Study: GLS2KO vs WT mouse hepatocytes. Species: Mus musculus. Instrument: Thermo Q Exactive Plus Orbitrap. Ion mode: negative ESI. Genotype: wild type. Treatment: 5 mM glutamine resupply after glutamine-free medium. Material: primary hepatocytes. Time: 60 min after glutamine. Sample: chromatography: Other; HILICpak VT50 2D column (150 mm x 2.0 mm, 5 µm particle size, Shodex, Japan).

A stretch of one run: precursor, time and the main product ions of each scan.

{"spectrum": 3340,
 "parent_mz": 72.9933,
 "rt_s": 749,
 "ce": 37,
 "Mz": [72.9939, 73.0089],
 "I": [957, 999]}

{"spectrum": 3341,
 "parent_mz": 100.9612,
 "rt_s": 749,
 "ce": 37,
 "Mz": [84.9514],
 "I": [999]}

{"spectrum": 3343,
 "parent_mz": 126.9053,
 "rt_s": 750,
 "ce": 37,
 "Mz": [126.9054],
 "I": [999]}

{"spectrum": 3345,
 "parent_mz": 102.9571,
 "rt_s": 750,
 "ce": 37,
 "Mz": [59.0139, 72.1363],
 "I": [999, 27]}

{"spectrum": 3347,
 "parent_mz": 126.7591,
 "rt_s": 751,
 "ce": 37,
 "Mz": [126.9055],
 "I": [999]}

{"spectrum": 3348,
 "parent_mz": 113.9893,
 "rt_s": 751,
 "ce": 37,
 "Mz": [56.6847, 61.0136, 73.0714, 87.8530, 88.1877, 100.3425],
 "I": [624, 570, 999, 656, 587, 617]}

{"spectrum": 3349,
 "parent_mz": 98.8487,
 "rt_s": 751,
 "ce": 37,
 "Mz": [82.9545],
 "I": [999]}

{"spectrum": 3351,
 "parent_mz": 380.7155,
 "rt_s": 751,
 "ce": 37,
 "Mz": [126.9055, 380.7162],
 "I": [999, 123]}

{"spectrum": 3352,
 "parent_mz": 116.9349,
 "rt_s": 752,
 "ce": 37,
 "Mz": [63.8911, 73.0299, 116.9352],
 "I": [27, 312, 999]}

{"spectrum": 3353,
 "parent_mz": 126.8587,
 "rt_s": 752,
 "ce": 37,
 "Mz": [126.9054],
 "I": [999]}

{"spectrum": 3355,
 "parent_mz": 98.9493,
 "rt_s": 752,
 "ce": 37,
 "Mz": [82.9544, 98.9494],
 "I": [43, 999]}

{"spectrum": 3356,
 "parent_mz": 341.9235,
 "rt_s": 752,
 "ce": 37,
 "Mz": [50.3589, 55.9699, 67.8857, 71.5653, 124.5637, 124.7707, 126.9055],
 "I": [28, 27, 34, 77, 31, 28, 999]}

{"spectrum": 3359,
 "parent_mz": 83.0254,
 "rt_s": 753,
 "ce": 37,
 "Mz": [62.1396, 71.6546, 71.6578, 77.0619, 83.0254],
 "I": [39, 58, 72, 40, 999]}

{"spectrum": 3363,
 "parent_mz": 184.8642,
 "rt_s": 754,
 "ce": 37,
 "Mz": [50.1450, 51.9702, 71.2308, 81.4033, 90.8392, 98.8121, 118.3426, 126.9054, 131.1889, 133.7674, 164.4971, 184.8643],
 "I": [22, 19, 140, 22, 23, 22, 20, 999, 28, 22, 21, 398]}

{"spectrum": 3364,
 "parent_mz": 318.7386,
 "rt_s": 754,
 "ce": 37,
 "Mz": [74.0195, 97.0374, 121.1639, 126.9055, 318.7392],
 "I": [34, 36, 38, 280, 999]}

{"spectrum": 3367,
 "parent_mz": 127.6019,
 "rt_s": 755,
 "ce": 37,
 "Mz": [70.0511, 110.1317],
 "I": [822, 999]}

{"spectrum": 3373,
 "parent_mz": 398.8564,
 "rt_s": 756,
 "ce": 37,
 "Mz": [80.0097, 103.1047, 126.9054, 162.7957, 194.8936, 214.7840, 215.8756, 262.8792, 329.6740],
 "I": [36, 35, 999, 36, 190, 36, 34, 42, 36]}

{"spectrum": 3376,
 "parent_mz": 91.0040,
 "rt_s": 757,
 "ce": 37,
 "Mz": [53.2282, 63.8423, 70.2708, 72.2703],
 "I": [614, 605, 593, 999]}

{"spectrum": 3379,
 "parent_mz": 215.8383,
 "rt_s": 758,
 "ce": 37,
 "Mz": [71.6702, 111.6509, 126.9054, 195.3450, 215.8385],
 "I": [28, 16, 501, 15, 999]}

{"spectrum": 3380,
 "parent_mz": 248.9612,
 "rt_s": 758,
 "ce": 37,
 "Mz": [98.9494, 112.9860, 126.9054],
 "I": [999, 45, 97]}

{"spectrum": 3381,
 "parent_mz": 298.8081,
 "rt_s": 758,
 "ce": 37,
 "Mz": [51.1544, 57.0844, 63.5442, 70.1753, 126.9059, 133.6457, 156.1351, 184.5998],
 "I": [515, 517, 504, 512, 999, 493, 512, 473]}

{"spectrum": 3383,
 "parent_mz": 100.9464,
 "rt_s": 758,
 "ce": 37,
 "Mz": [84.9515, 100.9464],
 "I": [39, 999]}

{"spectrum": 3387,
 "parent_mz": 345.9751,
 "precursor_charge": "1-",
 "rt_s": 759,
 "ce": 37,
 "Mz": [68.8364, 72.2752, 100.9465, 111.5256, 139.7784, 308.5052, 308.6970],
 "I": [192, 330, 999, 205, 145, 170, 156]}

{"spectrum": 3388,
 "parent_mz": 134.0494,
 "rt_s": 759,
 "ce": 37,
 "Mz": [83.9657, 94.1006, 107.0370, 134.0479],
 "I": [48, 62, 309, 999]}

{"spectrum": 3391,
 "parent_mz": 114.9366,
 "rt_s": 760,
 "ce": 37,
 "Mz": [71.2033, 71.2073, 80.3866, 97.3833, 114.9367],
 "I": [47, 29, 19, 20, 999]}

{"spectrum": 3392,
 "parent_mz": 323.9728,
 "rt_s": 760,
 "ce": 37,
 "Mz": [50.2405, 72.4181, 84.5460, 88.1616, 97.4561, 126.9055, 171.8335, 173.2868, 251.9516],
 "I": [24, 36, 20, 24, 22, 999, 23, 23, 44]}

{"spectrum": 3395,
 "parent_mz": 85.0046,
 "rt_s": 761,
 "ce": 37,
 "Mz": [72.3594, 72.3628, 82.5878, 85.0048],
 "I": [332, 250, 237, 999]}

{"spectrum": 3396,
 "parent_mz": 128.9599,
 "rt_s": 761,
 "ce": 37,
 "Mz": [52.5009, 52.9076, 72.4122],
 "I": [475, 528, 999]}

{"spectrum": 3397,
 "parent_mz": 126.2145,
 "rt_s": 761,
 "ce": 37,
 "Mz": [61.4481, 126.2146],
 "I": [607, 999]}

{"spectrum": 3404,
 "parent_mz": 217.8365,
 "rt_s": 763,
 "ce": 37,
 "Mz": [63.0340, 69.0128, 74.0110, 126.9054, 168.9822, 182.0416, 217.8366],
 "I": [54, 52, 59, 605, 52, 51, 999]}

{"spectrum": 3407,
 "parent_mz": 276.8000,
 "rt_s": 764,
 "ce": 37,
 "Mz": [126.9055, 276.8003],
 "I": [999, 868]}

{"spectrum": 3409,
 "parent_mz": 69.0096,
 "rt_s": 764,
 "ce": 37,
 "Mz": [63.6284, 69.0098],
 "I": [542, 999]}

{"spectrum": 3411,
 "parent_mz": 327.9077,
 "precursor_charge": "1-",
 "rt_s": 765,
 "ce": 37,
 "Mz": [71.0619, 126.9054],
 "I": [52, 999]}

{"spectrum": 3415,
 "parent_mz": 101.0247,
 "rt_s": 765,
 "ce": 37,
 "Mz": [84.9515],
 "I": [999]}

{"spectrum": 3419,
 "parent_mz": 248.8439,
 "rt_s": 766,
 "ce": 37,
 "Mz": [98.9494, 112.9860, 126.9056, 248.8442],
 "I": [999, 42, 108, 184]}

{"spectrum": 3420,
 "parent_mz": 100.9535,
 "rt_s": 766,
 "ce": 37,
 "Mz": [84.9515],
 "I": [999]}

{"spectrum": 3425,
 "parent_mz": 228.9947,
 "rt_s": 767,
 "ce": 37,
 "Mz": [73.9299, 182.9225, 215.1636],
 "I": [855, 923, 999]}

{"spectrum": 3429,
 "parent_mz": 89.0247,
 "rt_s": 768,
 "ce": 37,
 "Mz": [71.7412, 72.2614, 80.8129, 89.0249],
 "I": [530, 389, 424, 999]}

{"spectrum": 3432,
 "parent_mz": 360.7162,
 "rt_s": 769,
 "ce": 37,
 "Mz": [81.0481, 114.0200, 126.9054, 173.1575, 360.7166],
 "I": [44, 40, 775, 43, 999]}

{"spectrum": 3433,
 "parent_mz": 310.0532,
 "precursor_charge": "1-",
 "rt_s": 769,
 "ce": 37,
 "Mz": [102.0565, 126.9053, 170.0449, 174.0786, 257.2703, 280.0446],
 "I": [999, 375, 371, 462, 236, 231]}

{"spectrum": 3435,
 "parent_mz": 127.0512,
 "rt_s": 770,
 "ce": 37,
 "Mz": [126.9054],
 "I": [999]}

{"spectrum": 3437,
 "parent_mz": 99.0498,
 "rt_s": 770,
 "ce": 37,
 "Mz": [82.9544],
 "I": [999]}

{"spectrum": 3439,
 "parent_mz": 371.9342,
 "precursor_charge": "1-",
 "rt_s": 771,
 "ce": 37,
 "Mz": [126.9055],
 "I": [999]}

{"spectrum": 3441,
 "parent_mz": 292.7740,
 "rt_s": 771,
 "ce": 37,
 "Mz": [59.0355, 74.9113, 126.9055, 292.7735],
 "I": [37, 35, 999, 302]}

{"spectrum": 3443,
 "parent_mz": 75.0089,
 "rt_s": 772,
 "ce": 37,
 "Mz": [72.9933, 75.0090],
 "I": [69, 999]}

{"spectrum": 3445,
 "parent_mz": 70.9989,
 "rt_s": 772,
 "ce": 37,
 "Mz": [52.1438, 64.9648],
 "I": [999, 962]}

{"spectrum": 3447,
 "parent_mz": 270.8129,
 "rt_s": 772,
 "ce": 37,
 "Mz": [71.8859, 126.9054],
 "I": [20, 999]}

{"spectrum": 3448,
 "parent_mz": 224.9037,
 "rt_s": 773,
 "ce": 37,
 "Mz": [58.0295, 59.0164, 59.0627, 71.0366, 126.9055],
 "I": [19, 17, 15, 120, 999]}

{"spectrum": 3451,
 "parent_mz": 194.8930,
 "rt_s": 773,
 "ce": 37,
 "Mz": [126.9055, 194.8928],
 "I": [999, 34]}

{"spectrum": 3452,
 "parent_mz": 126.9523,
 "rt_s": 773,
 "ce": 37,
 "Mz": [126.9055, 127.0517],
 "I": [999, 9]}

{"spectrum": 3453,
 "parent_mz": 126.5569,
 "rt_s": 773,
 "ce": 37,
 "Mz": [126.9054, 127.0515],
 "I": [999, 10]}

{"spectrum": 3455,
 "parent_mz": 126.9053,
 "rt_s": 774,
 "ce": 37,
 "Mz": [126.9054],
 "I": [999]}

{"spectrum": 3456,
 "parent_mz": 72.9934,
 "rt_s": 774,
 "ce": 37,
 "Mz": [56.1079, 72.9934],
 "I": [593, 999]}

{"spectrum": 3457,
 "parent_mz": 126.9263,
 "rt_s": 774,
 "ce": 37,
 "Mz": [126.9054, 127.0518],
 "I": [999, 7]}

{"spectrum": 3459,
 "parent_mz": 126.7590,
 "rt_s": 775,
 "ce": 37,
 "Mz": [126.9055],
 "I": [999]}

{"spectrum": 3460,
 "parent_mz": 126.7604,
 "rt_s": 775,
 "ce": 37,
 "Mz": [126.9053],
 "I": [999]}

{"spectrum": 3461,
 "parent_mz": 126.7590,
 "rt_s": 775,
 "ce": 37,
 "Mz": [126.9055, 127.0518],
 "I": [999, 7]}

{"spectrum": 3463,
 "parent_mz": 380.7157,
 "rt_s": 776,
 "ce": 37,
 "Mz": [126.9055, 380.7160],
 "I": [999, 127]}

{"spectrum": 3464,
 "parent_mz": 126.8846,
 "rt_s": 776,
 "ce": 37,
 "Mz": [126.9054, 127.0484],
 "I": [999, 6]}

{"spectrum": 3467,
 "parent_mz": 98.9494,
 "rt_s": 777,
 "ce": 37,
 "Mz": [82.9544, 98.9494],
 "I": [49, 999]}
